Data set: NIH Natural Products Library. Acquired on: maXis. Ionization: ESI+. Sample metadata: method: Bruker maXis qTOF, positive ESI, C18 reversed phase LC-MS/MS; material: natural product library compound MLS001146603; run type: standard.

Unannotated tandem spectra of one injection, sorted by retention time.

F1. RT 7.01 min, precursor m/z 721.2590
208.120(5712)
271.158(9999)
287.066(6429)
311.012(5000)
311.276(7675)
314.995(7858)
334.882(7141)
362.892(5712)
367.139(6785)
381.299(7675)
430.013(4821)
439.141(6068)
515.070(5890)
537.390(5000)
540.380(8214)
577.332(4821)
701.877(5000)
705.494(5534)

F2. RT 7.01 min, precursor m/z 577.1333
140.941(4069)
168.942(3274)
180.936(3098)
224.107(3540)
240.960(7343)
241.965(3098)
242.955(3894)
243.134(3628)
266.966(2654)
354.853(3186)
371.162(3982)
385.172(2566)
405.218(4423)
411.145(3008)
427.265(3186)
460.284(3008)
574.400(3361)
575.419(9999)

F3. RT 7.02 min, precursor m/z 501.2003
119.006(9057)
167.038(6561)
249.116(3750)
253.885(7656)
305.169(5000)
312.137(6091)
318.931(5937)
323.204(4219)
353.105(6247)
371.250(5623)
413.133(9999)
413.266(4062)
444.344(4219)
464.183(5937)
471.112(7499)
484.989(4376)
499.307(4062)
499.338(5937)

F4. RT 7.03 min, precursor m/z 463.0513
159.074(786)
193.045(820)
227.073(889)
285.036(1333)
297.044(1878)
305.078(1378)
307.061(820)
321.070(854)
323.090(1173)
337.064(1150)
339.089(752)
349.072(1036)
351.084(8847)
352.089(2027)
353.100(1526)
389.139(729)
407.149(9999)
408.150(2152)

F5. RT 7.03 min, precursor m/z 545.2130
128.986(7997)
180.952(7091)
184.884(7274)
196.925(7819)
208.839(8180)
216.981(7997)
220.998(8909)
222.982(8542)
234.952(7452)
252.881(7274)
254.924(7635)
277.060(8909)
329.119(6907)
331.115(9999)
349.174(7819)
509.149(7091)
513.307(7635)
515.532(9815)

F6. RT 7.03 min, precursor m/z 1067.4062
147.974(749)
362.771(829)
388.131(718)
537.395(2090)
538.391(877)
551.411(1196)
552.412(686)
552.640(749)
553.264(2472)
553.367(9999)
554.251(781)
554.371(3620)
554.841(909)
555.273(861)
555.358(1531)
556.273(718)
557.240(669)
559.120(654)

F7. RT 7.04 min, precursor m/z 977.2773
184.985(701)
285.033(716)
285.087(1036)
304.040(701)
340.091(1174)
341.118(747)
353.097(1722)
395.149(1082)
407.060(854)
407.149(9999)
408.149(3415)
409.152(869)
461.216(778)
463.215(9555)
463.266(762)
463.472(808)
464.215(5122)
465.221(2027)

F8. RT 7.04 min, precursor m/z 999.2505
142.945(955)
250.879(810)
281.944(774)
289.903(793)
322.871(829)
331.080(829)
353.251(829)
409.722(955)
424.710(738)
470.685(774)
536.676(810)
537.393(9999)
538.398(3801)
539.392(1153)
540.373(1027)
541.376(810)
612.849(883)
805.274(774)

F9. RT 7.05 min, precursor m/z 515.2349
105.000(2097)
105.061(351)
110.141(322)
114.978(351)
115.022(6508)
116.027(401)
119.019(680)
133.032(1282)
134.016(344)
134.037(358)
143.017(9999)
144.019(580)
145.011(308)
161.028(766)
179.034(336)
182.990(387)
195.932(358)
276.023(351)

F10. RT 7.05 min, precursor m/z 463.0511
293.042(1535)
309.035(1500)
309.075(1243)
311.096(1477)
323.088(1711)
333.076(2134)
334.079(1348)
336.066(1946)
339.083(2192)
340.093(1219)
351.085(5229)
353.099(1313)
365.101(2954)
379.154(1454)
389.138(1922)
395.149(2590)
407.146(9999)
408.155(3305)

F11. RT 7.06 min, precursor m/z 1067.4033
162.022(1022)
296.908(873)
326.957(1115)
336.283(818)
353.165(911)
443.829(911)
522.783(873)
537.386(1970)
539.402(967)
546.053(967)
551.440(1097)
552.416(1227)
553.234(1821)
553.364(9999)
554.373(3308)
555.269(2007)
555.366(1672)
557.366(1171)

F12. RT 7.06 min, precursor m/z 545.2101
102.916(4241)
140.982(5325)
148.936(5000)
150.957(5542)
165.122(5219)
178.942(5763)
183.052(4349)
186.955(5108)
234.958(4457)
248.033(5000)
307.980(4891)
329.106(5763)
331.108(4241)
350.179(4891)
386.388(4130)
463.193(4241)
509.148(4457)
545.202(9999)

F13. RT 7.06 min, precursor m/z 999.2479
216.922(595)
226.949(721)
419.786(469)
423.444(583)
458.677(492)
481.310(503)
483.198(549)
485.362(835)
491.096(492)
510.335(629)
534.884(515)
534.914(469)
537.393(9999)
538.240(663)
538.391(3479)
539.395(1293)
539.441(515)
541.755(515)

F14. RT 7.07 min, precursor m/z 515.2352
98.034(465)
99.091(423)
105.001(1601)
114.882(382)
115.022(3725)
115.044(415)
116.026(788)
123.048(390)
133.031(1461)
134.027(390)
138.907(382)
143.016(9999)
144.019(1261)
145.012(747)
161.026(1128)
162.037(448)
215.187(390)
301.210(448)

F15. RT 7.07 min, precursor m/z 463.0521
277.087(1892)
297.041(1892)
305.077(1766)
309.041(2878)
309.076(1849)
323.089(2907)
324.088(2044)
333.074(3047)
335.094(2086)
339.085(3559)
351.086(7201)
352.090(3755)
353.100(3296)
389.139(4743)
390.134(1988)
395.151(3130)
407.149(9999)
408.155(2961)

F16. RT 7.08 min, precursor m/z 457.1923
107.992(8476)
131.005(5214)
153.059(9782)
190.158(9782)
207.213(9999)
261.125(8910)
264.047(5214)
265.051(9782)
275.062(8910)
282.893(6086)
299.179(5436)
327.324(8476)
346.001(5214)
346.835(6303)
376.121(9782)
452.279(8043)
455.243(3260)
455.302(3043)

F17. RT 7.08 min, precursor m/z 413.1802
178.154(9999)
211.206(7577)
215.062(3065)
217.192(5323)
218.988(2581)
280.155(1613)
289.692(6130)
319.148(8063)
329.098(2903)
355.243(5806)
394.963(2097)
411.137(5644)

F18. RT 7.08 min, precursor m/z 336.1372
115.006(1134)
119.088(1083)
136.108(1366)
147.084(1289)
150.094(2242)
151.010(1546)
152.108(1134)
153.089(1443)
155.095(1521)
176.072(1315)
182.118(1315)
194.089(1443)
194.907(1417)
195.080(1134)
224.129(9999)
225.118(2732)
225.138(1985)
323.970(1468)

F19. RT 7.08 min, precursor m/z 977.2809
121.066(795)
285.063(810)
299.004(856)
328.838(765)
339.086(1254)
352.088(1467)
367.120(765)
389.138(1651)
393.868(780)
395.144(1147)
407.143(3318)
409.172(1850)
443.158(933)
445.200(1086)
461.196(1345)
463.208(9999)
464.219(3181)
465.220(2247)

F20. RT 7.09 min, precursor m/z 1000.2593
200.874(1124)
235.038(1332)
254.901(1390)
271.177(1390)
307.980(1332)
313.982(1538)
332.820(1301)
365.821(1095)
420.855(1213)
432.236(1095)
484.196(1627)
487.222(1213)
537.395(9999)
538.397(9765)
539.386(1598)
541.143(1332)
608.378(1301)
713.998(1183)

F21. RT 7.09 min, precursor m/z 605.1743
195.971(3332)
231.212(2986)
273.095(3193)
312.017(2707)
368.295(2500)
389.166(2500)
420.414(3264)
431.343(2568)
494.799(2568)
509.157(2568)
536.463(2778)
537.391(9999)
538.398(6459)
539.149(2846)
539.389(5068)
571.465(3193)
581.083(3125)
603.400(5136)

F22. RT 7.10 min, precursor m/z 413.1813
98.970(9999)
165.923(7235)
168.153(1064)
217.098(6805)
271.056(5955)
279.313(1064)
332.686(7446)
335.323(3191)
356.956(7658)
376.159(7870)

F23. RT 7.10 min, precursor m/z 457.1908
198.893(6163)
214.954(5332)
222.159(4832)
228.983(5665)
279.290(6331)
283.288(8663)
313.206(6163)
327.086(4667)
347.172(6666)
412.166(4499)
413.189(9999)
413.250(6331)
435.465(5665)
454.474(3833)
454.737(7829)
455.336(5332)

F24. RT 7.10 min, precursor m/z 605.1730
204.088(1462)
206.901(1423)
250.006(1383)
299.014(1699)
310.307(1976)
351.767(2174)
430.298(1660)
469.924(1423)
472.339(1699)
537.284(1660)
537.400(9999)
538.394(3952)
539.389(5136)
539.505(1462)
540.400(1660)
599.354(1817)
603.382(1423)
603.444(2134)

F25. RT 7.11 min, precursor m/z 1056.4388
537.394(9828)
538.398(9999)
539.395(4013)
540.396(1122)

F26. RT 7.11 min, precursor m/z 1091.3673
134.073(1680)
138.153(1640)
205.127(1603)
240.960(5151)
241.966(1640)
242.027(2060)
300.996(1755)
409.140(5000)
410.165(1565)
411.138(3701)
515.382(1947)
577.212(1640)
577.333(9999)
578.345(4655)
579.330(8471)
580.333(1947)
580.387(2213)
581.356(2060)

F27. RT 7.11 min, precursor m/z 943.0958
226.949(9999)
255.120(3423)
271.987(3557)
378.107(3488)
427.241(5839)
428.244(4094)
429.260(7245)
637.143(3222)
641.107(3557)
661.119(5371)
661.138(3288)
699.195(3557)
773.246(4831)
829.318(4631)
829.361(3222)
886.402(3825)
887.359(6176)
888.391(5703)

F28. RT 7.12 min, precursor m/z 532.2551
105.002(4304)
106.003(1844)
115.020(3032)
119.087(2746)
120.083(2171)
133.029(1844)
143.016(9999)
158.963(2008)
160.982(1885)
161.030(3564)
216.977(2090)
234.998(3115)
256.107(2090)
284.244(1968)
295.794(1968)
325.122(2295)
333.074(1968)
443.480(1844)

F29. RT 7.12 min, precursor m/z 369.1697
107.961(8546)
139.969(6906)
146.024(4909)
169.029(5998)
216.843(6906)
224.979(909)
268.275(5453)
280.247(909)
283.248(9091)
287.836(6361)
312.330(9999)
324.308(8359)
324.349(8546)
367.413(5453)

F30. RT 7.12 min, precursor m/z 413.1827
119.082(6610)
140.958(9999)
251.055(2678)
253.771(6252)
286.227(8570)
349.703(7501)
371.168(7855)
385.199(6786)

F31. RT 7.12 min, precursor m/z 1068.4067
220.942(309)
390.298(356)
419.186(356)
467.895(350)
537.390(449)
538.371(479)
539.402(368)
551.409(975)
553.253(9999)
553.363(2090)
554.259(3935)
554.365(338)
555.257(928)
555.368(309)

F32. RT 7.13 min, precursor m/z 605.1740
113.102(1313)
158.963(1313)
182.093(1898)
203.069(1204)
212.234(1423)
237.991(1277)
239.094(1241)
268.937(2043)
301.850(1387)
355.228(1898)
367.150(1241)
395.129(1533)
471.699(1277)
537.393(9999)
538.398(6972)
539.371(1570)
540.403(1387)
603.399(1715)

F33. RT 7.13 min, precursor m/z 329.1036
102.919(3415)
134.942(5000)
136.951(4250)
146.925(4333)
162.937(9999)
164.935(3166)
175.017(3750)
178.947(3750)
178.976(3916)
179.032(3999)
180.940(3667)
182.987(3667)
188.988(3249)
197.050(3501)
213.047(3501)
234.952(3750)
248.021(3332)
327.083(3166)

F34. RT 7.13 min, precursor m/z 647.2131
118.050(9999)
134.997(8267)
161.048(6731)
170.084(8463)
177.128(9616)
237.187(6923)
242.954(7693)
243.938(9229)
247.924(6731)
391.299(6540)
441.278(8267)
523.228(6923)
532.841(6540)
537.395(7502)
538.402(7502)
601.441(7502)
602.423(8267)
644.317(9999)

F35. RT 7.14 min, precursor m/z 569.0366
103.073(4362)
104.989(3086)
109.126(2021)
158.968(9999)
292.198(4575)
377.252(3723)
389.037(2873)
401.150(2658)
402.422(2340)
441.324(4575)
452.800(3830)
463.179(3298)
480.157(3298)
480.244(3086)
488.370(3403)
498.209(3086)
515.278(2234)
566.347(3086)

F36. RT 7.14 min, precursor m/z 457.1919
145.964(9999)
162.932(6222)
210.132(7555)
345.062(6667)
346.942(9553)
359.136(9108)
361.078(5999)
363.081(8892)
373.166(9776)
376.812(5776)
377.129(9999)
387.119(7332)
397.693(8001)
409.262(8669)
419.333(7332)
427.244(8669)
449.469(8446)
455.324(8669)

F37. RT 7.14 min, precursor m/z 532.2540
115.024(5497)
119.089(9999)
133.036(3376)
134.997(2981)
136.120(3112)
143.017(5366)
144.018(3178)
145.014(3642)
175.049(2981)
201.105(3310)
228.222(4040)
285.037(3047)
286.190(2981)
287.194(3047)
288.160(3774)
325.113(3376)
353.101(3244)
367.112(3310)

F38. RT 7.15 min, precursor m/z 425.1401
134.034(1063)
136.946(8935)
197.856(5745)
198.217(5318)
212.910(3403)
225.067(5745)
255.053(8084)
289.076(5955)
297.196(8935)
301.290(9999)
332.653(2127)
337.382(5532)
422.232(5745)
423.263(5532)

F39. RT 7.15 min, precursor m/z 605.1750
151.089(1156)
177.934(1185)
274.138(1532)
297.100(1300)
310.293(1185)
387.104(1473)
444.386(1272)
463.201(1041)
515.355(983)
522.618(1011)
537.390(9999)
537.552(1300)
538.397(4885)
539.388(983)
543.326(1069)
602.349(1329)
603.318(1041)
603.409(6562)

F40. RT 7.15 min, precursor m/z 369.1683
161.141(9999)
217.088(5513)
228.890(7068)
229.885(8274)
257.264(5000)
268.252(6032)
310.121(4481)
324.317(6894)
325.343(7582)

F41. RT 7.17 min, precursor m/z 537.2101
144.030(6023)
145.023(6775)
234.995(8169)
251.970(5591)
252.985(5377)
263.004(4945)
270.863(4625)
282.810(4945)
298.116(4945)
334.707(4731)
369.209(9999)
388.173(5163)
407.798(5806)
433.470(5591)
484.690(4840)
498.764(4840)
506.004(4945)
516.652(6023)

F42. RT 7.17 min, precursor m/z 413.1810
133.068(9810)
152.981(7165)
153.058(9999)
171.064(1698)
187.930(8298)
190.100(943)
238.129(8676)
251.194(3771)
283.171(7165)
295.257(5090)
303.820(4716)
327.915(7165)
328.149(6980)
385.320(4905)
395.236(9243)
411.165(7920)

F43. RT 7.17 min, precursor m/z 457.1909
123.083(8665)
161.144(7332)
201.063(5998)
276.007(3777)
307.118(7332)
307.278(6889)
312.805(1778)
331.228(4889)
339.758(7553)
360.057(7553)
368.265(7111)
405.134(8665)
418.343(9999)
441.446(8444)
452.762(2000)
454.411(8887)
455.370(4222)

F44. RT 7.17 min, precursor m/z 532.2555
115.019(9999)
119.089(9230)
132.999(8270)
143.015(7501)
145.025(8461)
162.973(8461)
163.118(9999)
297.038(8461)
351.084(7889)
352.103(8658)
353.101(8270)
354.096(8461)
355.105(7889)
363.161(8658)
371.192(7692)
390.239(8461)
423.189(8849)
529.804(8270)

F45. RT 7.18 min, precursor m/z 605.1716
112.050(1433)
178.941(1824)
369.203(1597)
397.177(1238)
412.837(1531)
439.132(1531)
447.703(1271)
449.764(1335)
457.202(1987)
481.074(1238)
484.940(1172)
534.317(1466)
535.431(1564)
537.390(9999)
538.398(4135)
538.467(1498)
539.393(2932)
603.411(5048)

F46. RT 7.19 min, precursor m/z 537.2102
140.970(1709)
143.031(2307)
184.100(2222)
184.893(1965)
212.986(1795)
246.922(2178)
261.055(1879)
277.019(1709)
314.779(2008)
326.695(1751)
333.929(1837)
369.204(9999)
370.213(2778)
383.225(2136)
439.700(1751)
480.720(2136)
481.668(1751)
521.768(1795)

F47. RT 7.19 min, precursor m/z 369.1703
142.163(6317)
162.113(6667)
188.072(6317)
259.238(5088)
268.262(6490)
276.106(6317)
282.285(9121)
283.249(5612)
311.160(5612)
315.893(9999)
324.346(7195)
352.122(5088)
357.871(2806)

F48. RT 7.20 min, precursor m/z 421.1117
111.075(2666)
125.056(5112)
153.057(6220)
154.058(9999)
154.088(2444)
171.059(6664)
184.890(2888)
184.955(4111)
191.120(3889)
227.126(5556)
238.003(4221)
249.109(4221)
270.061(3444)
309.038(4665)
361.248(4221)
362.244(4221)
363.081(3222)
364.095(7333)

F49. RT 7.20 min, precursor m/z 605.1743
135.006(1141)
142.831(1266)
157.082(1116)
164.935(1166)
179.778(1166)
184.885(1811)
197.934(1116)
220.972(992)
264.164(1067)
386.161(893)
439.011(943)
477.201(1116)
536.205(968)
537.392(9999)
538.398(6279)
539.025(992)
539.395(943)
603.398(3076)

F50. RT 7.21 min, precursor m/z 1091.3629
240.960(1777)
242.958(1777)
369.798(1178)
370.219(921)
384.251(1070)
409.148(2912)
410.159(900)
444.852(900)
449.376(1499)
470.766(964)
538.385(1199)
575.464(942)
577.331(9999)
578.334(2462)
579.332(5224)
579.410(1285)
580.341(1948)
590.186(1049)

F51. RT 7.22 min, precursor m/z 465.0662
184.190(1992)
218.997(1950)
237.844(2683)
257.050(2073)
269.042(4836)
283.108(2032)
285.046(3130)
296.949(1870)
297.041(4023)
301.060(2073)
311.055(1950)
325.108(4919)
341.106(1870)
353.098(9999)
354.104(2724)
397.164(1992)
409.162(5082)
410.165(3374)

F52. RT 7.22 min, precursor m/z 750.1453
184.892(2265)
240.954(2597)
285.904(2265)
321.257(2651)
387.229(2983)
409.150(2707)
441.304(2265)
447.144(2983)
462.816(2983)
537.390(3093)
538.396(4089)
622.558(2265)
653.376(2320)
694.354(2541)
702.652(2486)
709.371(8066)
710.380(7128)
711.389(9999)

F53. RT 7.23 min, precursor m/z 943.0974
184.890(5580)
188.898(5683)
226.954(5683)
228.207(6210)
252.878(5053)
265.975(4841)
300.058(4841)
353.114(6528)
354.104(7787)
409.155(9892)
421.198(4841)
422.166(5263)
427.239(7895)
465.226(9999)
474.830(4946)
537.389(4946)
538.406(4841)
773.258(6210)

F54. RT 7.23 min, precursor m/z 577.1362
126.926(3361)
168.937(9999)
170.939(3103)
186.944(3361)
196.944(3017)
222.914(3103)
240.968(3361)
242.956(2932)
248.134(3535)
266.150(2932)
282.285(3620)
302.120(2844)
369.312(4741)
409.137(3361)
409.179(3276)
413.141(3964)
575.389(3103)
575.446(3103)

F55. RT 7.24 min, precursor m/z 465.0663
108.939(2556)
133.831(2602)
269.042(6210)
285.030(3608)
286.043(2374)
287.051(3242)
288.058(3059)
297.037(5844)
298.042(3105)
309.070(2329)
311.067(2374)
325.111(3698)
341.095(3379)
353.099(7670)
354.107(6074)
409.164(9999)
409.227(2512)
410.166(3469)

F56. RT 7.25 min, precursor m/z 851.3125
143.016(1129)
144.036(583)
184.892(992)
201.949(558)
226.951(682)
270.888(509)
303.306(546)
307.079(571)
329.214(496)
337.104(757)
432.951(509)
467.450(509)
477.382(496)
534.739(583)
537.392(9999)
538.397(4480)
539.393(906)
779.545(496)

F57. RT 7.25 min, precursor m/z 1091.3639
131.012(1090)
226.954(881)
240.979(1510)
242.955(1551)
374.431(1174)
409.142(3647)
411.099(901)
411.143(4255)
431.044(901)
455.658(964)
508.123(1257)
573.020(881)
574.055(1069)
577.330(9999)
578.335(3647)
579.339(3542)
580.339(1614)
697.075(881)

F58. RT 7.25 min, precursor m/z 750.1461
103.075(1689)
180.951(1963)
271.872(1689)
277.990(2146)
388.208(1734)
410.135(2192)
447.308(2602)
459.242(1781)
520.340(1781)
521.212(3195)
655.284(2192)
693.331(3972)
694.321(2282)
695.378(1781)
709.374(9999)
710.383(6620)
711.382(6254)
712.363(2466)

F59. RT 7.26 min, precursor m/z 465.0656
109.980(2578)
159.950(2514)
213.052(2641)
241.064(3396)
257.046(2766)
269.011(2956)
269.041(5849)
297.035(5092)
311.036(2578)
321.078(2578)
324.051(5532)
339.082(4150)
353.099(9999)
354.104(2578)
355.104(2641)
377.213(3271)
408.066(3332)
409.165(5283)

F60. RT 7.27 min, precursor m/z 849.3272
143.016(4135)
178.116(2273)
182.957(1500)
268.956(1590)
269.876(1954)
309.984(2136)
333.270(2046)
335.214(1637)
337.097(2091)
337.790(1545)
338.314(1817)
342.382(2091)
485.425(1727)
537.390(9999)
538.389(5908)
538.438(3955)
539.401(3044)
779.559(1772)
